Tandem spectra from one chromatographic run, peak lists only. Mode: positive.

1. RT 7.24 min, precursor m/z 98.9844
[
98.9844=100
56.0498=13
57.0451=12
72.0446=9
72.9375=7
58.0290=7
87.9534=4
]

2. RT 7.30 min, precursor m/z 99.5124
[
56.0497=100
57.0451=76
58.0290=42
57.9354=41
56.9649=40
]

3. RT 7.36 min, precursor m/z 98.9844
[
98.9844=100
56.0498=19
57.0450=17
58.0289=10
96.1132=6
]

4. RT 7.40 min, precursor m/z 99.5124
[
56.0498=100
57.0450=55
58.0292=31
]

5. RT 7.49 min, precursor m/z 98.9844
[
98.9845=100
56.0499=19
57.0451=9
58.0292=5
72.0448=5
]

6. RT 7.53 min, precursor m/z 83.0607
[
56.0498=100
83.0606=23
]

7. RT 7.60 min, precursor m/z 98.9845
[
98.9843=100
56.0498=16
58.0291=9
57.0450=8
73.9200=6
53.0437=6
57.9351=5
72.0448=5
]

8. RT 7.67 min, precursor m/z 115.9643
[
70.0653=100
74.9378=15
57.9352=11
92.9481=7
]

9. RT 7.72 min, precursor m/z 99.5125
[
56.0499=100
57.0450=83
58.0288=56
72.0447=49
61.0459=41
]

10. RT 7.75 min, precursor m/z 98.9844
[
98.9844=100
56.0498=13
57.0452=8
72.9372=4
]

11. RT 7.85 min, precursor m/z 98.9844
[
98.9843=100
56.0497=17
57.0451=10
72.0449=8
58.0290=7
67.9686=4
]

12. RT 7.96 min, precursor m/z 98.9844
[
98.9844=100
56.0499=15
57.0451=12
58.0291=8
71.0610=7
82.0649=6
]

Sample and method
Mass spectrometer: Orbitrap Fusion Lumos
Study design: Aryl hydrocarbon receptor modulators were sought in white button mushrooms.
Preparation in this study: Orbitrap Fusion Lumos LC-MS/MS of authentic standards for comparison with mushroom extract.
Run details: run type: standard; material: 2-aminobenzothiazole
Study: Isolation and Identification of Aryl Hydrocarbon Receptor Modulators in White Button Mushrooms (Agaricus bisporus)
Tags: AHR receptor, White botton mushroom, mass spectrometry
Repository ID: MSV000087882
